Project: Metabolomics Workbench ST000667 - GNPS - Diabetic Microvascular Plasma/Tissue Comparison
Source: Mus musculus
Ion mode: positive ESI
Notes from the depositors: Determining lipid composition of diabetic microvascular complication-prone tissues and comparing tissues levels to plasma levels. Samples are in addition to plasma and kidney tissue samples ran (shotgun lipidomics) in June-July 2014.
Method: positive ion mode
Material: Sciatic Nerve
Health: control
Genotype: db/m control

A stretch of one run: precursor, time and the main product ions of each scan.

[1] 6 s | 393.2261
# Peak m/z	Relative (%)
149.0252	52
195.0268	9
195.0435	8
244.9323	13
267.0148	11
271.9394	55
272.9505	42
273.0002	14
290.9547	49
310.9713	10
314.0324	9
332.9579	12
374.9254	13
376.2598	100

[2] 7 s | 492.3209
# Peak m/z	Relative (%)
251.0455	23
307.1073	50
323.1030	4
343.9481	5
362.9628	6
363.1732	100
419.2298	66
431.8973	3
475.2959	76
492.3151	27

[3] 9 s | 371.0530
# Peak m/z	Relative (%)
59.0588	34
116.9616	67
134.9741	4
148.8810	4
152.9762	4
195.0247	100
232.9690	21
250.9813	2
251.0025	5
264.9083	3
268.9375	5
292.9848	21
310.9908	26
328.9891	28

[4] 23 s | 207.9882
# Peak m/z	Relative (%)
165.9658	29
189.9721	5
207.9901	100

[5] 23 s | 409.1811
# Peak m/z	Relative (%)
112.8955	16
114.8938	19
136.9402	8
138.9381	3
210.8711	4
212.8689	11
212.9753	2
236.9155	2
268.8314	4
302.7531	2
308.8542	3
310.8465	35
311.0869	2
409.1812	100

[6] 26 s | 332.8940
# Peak m/z	Relative (%)
136.9405	100
234.9166	71
332.8965	15

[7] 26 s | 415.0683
# Peak m/z	Relative (%)
136.9400	100
207.0225	4
207.9715	9
208.0303	3
218.9426	64
234.9167	41
267.0424	13
316.9210	98
317.1445	2
328.0013	8
332.8922	10
354.9480	2
355.1328	3
415.0706	33

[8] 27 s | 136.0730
# Peak m/z	Relative (%)
77.0375	4
94.0653	3
109.0102	26
136.0759	100

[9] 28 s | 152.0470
# Peak m/z	Relative (%)
65.0412	2
73.0679	13
117.0880	13
134.1007	10
135.1019	54
152.0467	100

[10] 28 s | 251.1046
# Peak m/z	Relative (%)
59.0504	27
115.0521	15
121.0224	16
121.0333	31
138.1040	17
149.0200	17
149.0339	100
167.0484	64
176.8722	28
178.0853	19
191.1011	20

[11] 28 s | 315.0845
# Peak m/z	Relative (%)
59.0634	3
96.9298	3
136.9457	4
212.8520	2
214.0010	1
216.9261	2
217.0165	5
232.9927	27
233.0394	6
233.1094	1
254.8952	5
254.9741	18
287.1482	1
315.0862	100

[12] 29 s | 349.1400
# Peak m/z	Relative (%)
59.0651	10
78.9556	6
122.9652	16
136.9372	9
168.9491	16
248.1423	5
249.0312	7
251.1049	8
286.9043	5
289.0701	21
289.1126	5
305.1096	9
332.1994	54
349.1436	100

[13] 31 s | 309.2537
# Peak m/z	Relative (%)
123.1180	13
170.1171	5
191.1187	2
208.1691	3
209.1286	11
218.1283	4
236.1638	27
292.2014	100
309.2537	91

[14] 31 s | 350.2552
# Peak m/z	Relative (%)
59.0632	24
123.0576	3
136.9362	1
137.1039	5
139.1086	4
237.1432	6
279.2380	3
292.2008	22
306.1108	6
308.2092	16
315.1912	2
333.2004	43
333.2409	3
350.2547	100

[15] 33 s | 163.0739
# Peak m/z	Relative (%)
50.0192	2
51.0263	10
53.0425	5
77.0420	60
91.0575	3
93.0751	4
105.0360	100
117.0657	3
121.0652	4
145.0692	10

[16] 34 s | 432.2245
# Peak m/z	Relative (%)
105.0710	2
107.0881	5
119.0876	67
129.0568	4
135.0819	32
147.0675	3
281.1386	12
387.1851	2
397.2029	2
415.2122	100

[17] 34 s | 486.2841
# Peak m/z	Relative (%)
55.0605	1
83.0898	4
100.1152	27
387.1691	27
426.1375	2
469.2267	2
486.2849	100

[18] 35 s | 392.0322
# Peak m/z	Relative (%)
136.9419	3
162.9773	2
271.9307	6
289.9581	5
374.2440	100
375.2502	37
376.2600	52

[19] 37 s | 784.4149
# Peak m/z	Relative (%)
376.2620	26
392.2440	4
393.2871	10
398.2418	100
784.4160	11

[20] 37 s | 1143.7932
# Peak m/z	Relative (%)
376.2596	56
393.2863	100
751.5072	31
768.5346	75
1143.7809	16

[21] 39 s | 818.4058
# Peak m/z	Relative (%)
119.0870	10
135.0804	3
281.1404	5
376.2622	2
387.1831	24
404.2071	10
415.2122	100
432.2380	45
442.2610	2
443.2526	2
818.4125	12

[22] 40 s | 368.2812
# Peak m/z	Relative (%)
60.0835	2
85.0319	9
88.0249	3
116.0530	11
119.0881	1
144.1001	2
189.1619	1
199.0008	2
228.9616	1
307.9854	2
309.2119	5
327.0104	55
351.2108	4
368.2810	100

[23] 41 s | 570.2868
# Peak m/z	Relative (%)
116.9689	11
134.9799	3
195.0372	100
376.2553	3
570.2867	94

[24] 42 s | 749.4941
# Peak m/z	Relative (%)
373.2390	3
374.2428	100
374.2795	3
376.2650	16
381.2678	2
435.2433	4
437.1872	3
453.1728	13
749.4963	45

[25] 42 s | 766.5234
# Peak m/z	Relative (%)
374.2438	14
376.2592	100
393.2860	58
749.4882	12
766.5192	6

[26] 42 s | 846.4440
# Peak m/z	Relative (%)
119.0869	11
135.0829	2
281.1393	6
415.2114	100
432.2375	47
846.4370	21

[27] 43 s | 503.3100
# Peak m/z	Relative (%)
72.0832	100
89.1089	71
338.9002	35
488.2041	11

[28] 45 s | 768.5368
# Peak m/z	Relative (%)
376.2602	100
393.2858	56
751.5093	9
768.5383	16

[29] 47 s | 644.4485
# Peak m/z	Relative (%)
230.2498	100
398.2318	3
450.3092	15
627.4235	3
644.4539	56

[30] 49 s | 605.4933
# Peak m/z	Relative (%)
207.0992	5
230.2480	100
263.1649	2
411.0493	4
411.3183	2
476.2373	4
543.1580	5
605.4986	84

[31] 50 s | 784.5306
# Peak m/z	Relative (%)
308.1950	2
370.2963	5
374.2466	4
376.2587	100
392.2560	28
393.2866	53
409.2826	3
767.5039	12
784.5228	15

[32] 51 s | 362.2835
# Peak m/z	Relative (%)
163.0777	6
164.0731	2
165.0825	5
172.9432	4
185.1540	2
195.1485	2
209.1282	5
218.1283	3
241.9835	7
285.2000	3
292.2028	36
327.2676	15
345.2664	16
362.2783	100

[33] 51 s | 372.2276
# Peak m/z	Relative (%)
60.0846	4
85.0302	42
123.1183	2
144.1047	3
211.2075	6
232.1117	2
272.1430	2
301.1339	2
313.2404	22
316.1644	10
316.2064	2
355.1101	7
357.2096	2
372.2273	100

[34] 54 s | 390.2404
# Peak m/z	Relative (%)
57.0726	3
59.0614	2
116.9684	5
117.9699	2
134.9800	2
195.0372	15
196.0371	13
196.0507	2
288.1691	9
306.1819	13
316.1708	3
372.0603	3
372.2291	34
390.2395	100

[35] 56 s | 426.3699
# Peak m/z	Relative (%)
59.0641	38
59.0738	5
89.0623	4
114.0898	5
151.1405	6
285.2436	43
426.3722	100

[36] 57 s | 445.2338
# Peak m/z	Relative (%)
59.0620	41
195.0360	7
202.9660	8
294.8782	7
428.2834	8
428.2995	3
445.2332	100

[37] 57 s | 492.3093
# Peak m/z	Relative (%)
184.0691	5
195.0393	11
251.0520	12
307.1109	9
363.1752	31
410.2592	4
419.2311	18
419.2400	4
419.2628	6
448.2834	4
474.2943	9
475.2905	42
475.3300	7
492.3043	100

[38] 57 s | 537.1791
# Peak m/z	Relative (%)
116.9676	11
134.9797	7
195.0358	100
198.9865	2
400.1810	4
416.9295	6
432.9459	5
537.1757	14

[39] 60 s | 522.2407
# Peak m/z	Relative (%)
105.0712	9
119.0499	2
129.0524	2
260.9889	7
265.1070	7
337.0235	20
385.1749	3
393.0862	39
408.3264	2
449.1492	100
505.2049	3
505.2253	15
505.2493	2
522.2382	23

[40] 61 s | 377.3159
# Peak m/z	Relative (%)
98.9773	5
196.9180	3
214.9541	4
238.1765	3
256.9633	100
274.9507	3
274.9756	28
276.2299	3
292.1963	3
304.2282	22
316.9733	3
317.0179	4
359.2456	4
377.3161	62

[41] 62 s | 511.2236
# Peak m/z	Relative (%)
83.0512	4
119.0846	6
215.0524	10
390.9712	5
390.9835	12
393.1461	46
405.2241	6
433.1723	11
434.2605	42
448.2839	3
449.2855	13
450.9023	3
478.3243	83
511.2219	100

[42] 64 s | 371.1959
# Peak m/z	Relative (%)
59.0635	100
116.9689	8
195.0349	10
232.9779	3
268.2631	49
268.9452	4
311.0096	3
329.0058	7
335.2944	2
353.2985	2
371.1948	57

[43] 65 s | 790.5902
# Peak m/z	Relative (%)
59.0511	2
117.0894	3
175.1314	5
227.2054	2
233.1806	5
605.5492	56
605.5801	3
693.4603	1
773.5485	6
773.5643	12
790.5884	100

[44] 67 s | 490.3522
# Peak m/z	Relative (%)
85.0290	6
104.1089	5
195.0367	5
430.0027	4
431.2093	3
490.3501	100

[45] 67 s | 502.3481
# Peak m/z	Relative (%)
121.0671	5
441.9869	22
485.3183	21
493.8340	47
502.3508	100

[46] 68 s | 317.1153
# Peak m/z	Relative (%)
98.9762	6
154.9279	6
172.9473	5
196.9195	5
196.9616	4
214.9509	4
246.2314	9
256.9656	30
264.2396	4
274.9716	11
281.2499	6
282.2488	13
300.2626	12
317.1148	100

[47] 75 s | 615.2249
# Peak m/z	Relative (%)
119.0850	7
377.0520	23
390.9825	7
455.1045	31
495.1205	4
495.1304	19
495.1393	8
556.1489	6
556.1772	4
573.1838	100

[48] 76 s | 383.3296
# Peak m/z	Relative (%)
59.0640	8
135.1192	2
176.1068	15
187.1458	1
218.9775	4
271.1433	4
281.1649	3
301.1408	9
325.2279	60
325.2873	6
348.2909	3
349.2710	6
366.2982	20
383.3314	100

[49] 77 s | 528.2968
# Peak m/z	Relative (%)
91.0533	7
117.0684	3
339.2910	16
339.3062	6
385.2730	33
386.2808	9
386.3001	10
387.2671	27
387.2838	82
510.2727	8
510.3030	11
511.3004	11
528.3018	100

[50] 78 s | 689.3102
# Peak m/z	Relative (%)
59.0651	2
589.2172	16
616.1537	11
616.1818	22
629.2033	16
631.1820	22
631.2573	16
689.3130	100

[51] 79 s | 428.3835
# Peak m/z	Relative (%)
59.0629	49
282.9485	16
410.2914	5
428.3862	100

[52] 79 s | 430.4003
# Peak m/z	Relative (%)
59.0629	65
85.0290	7
195.0356	7
221.1169	4
233.1310	4
330.0082	9
371.2814	17
372.0562	10
386.3354	5
413.1723	10
430.3980	100

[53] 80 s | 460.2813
# Peak m/z	Relative (%)
133.0664	9
136.1086	3
149.1295	1
187.1341	2
249.1093	11
288.2728	12
306.2868	10
386.2592	1
442.2687	13
460.2813	100

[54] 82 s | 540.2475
# Peak m/z	Relative (%)
119.0854	12
284.9685	6
287.0632	6
287.0797	7
405.1457	40
415.1826	9
419.8904	7
445.1936	26
479.1839	40
497.2037	2
523.1954	8
523.2192	100
523.2405	33

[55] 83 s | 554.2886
# Peak m/z	Relative (%)
143.0837	3
184.0733	5
354.2851	5
365.2349	4
413.2680	100
537.3516	3
554.2856	62

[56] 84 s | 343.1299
# Peak m/z	Relative (%)
57.0744	5
59.0645	9
59.9921	12
105.0354	14
116.0530	30
163.0777	38
172.1149	100
282.9657	11
302.0726	8

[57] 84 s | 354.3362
# Peak m/z	Relative (%)
87.0480	9
90.0619	13
98.9746	9
103.0783	12
121.0993	8
175.1080	9
175.1351	16
175.1454	22
319.1603	13
319.2562	25
319.2965	34
337.2290	26
337.3104	26
354.3330	100

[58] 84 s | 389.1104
# Peak m/z	Relative (%)
116.9669	30
134.9777	7
152.9880	3
195.0368	100
207.0332	6
223.0645	4
281.0527	5
371.0567	21

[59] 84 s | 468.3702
# Peak m/z	Relative (%)
85.0300	4
89.0603	2
116.0537	3
172.1151	2
274.2787	7
283.1765	7
346.2515	1
383.0702	43
451.3703	3
468.3690	100

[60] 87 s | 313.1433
# Peak m/z	Relative (%)
65.0418	4
91.0542	100
118.0901	21
149.0218	79
205.0851	31
313.1409	75
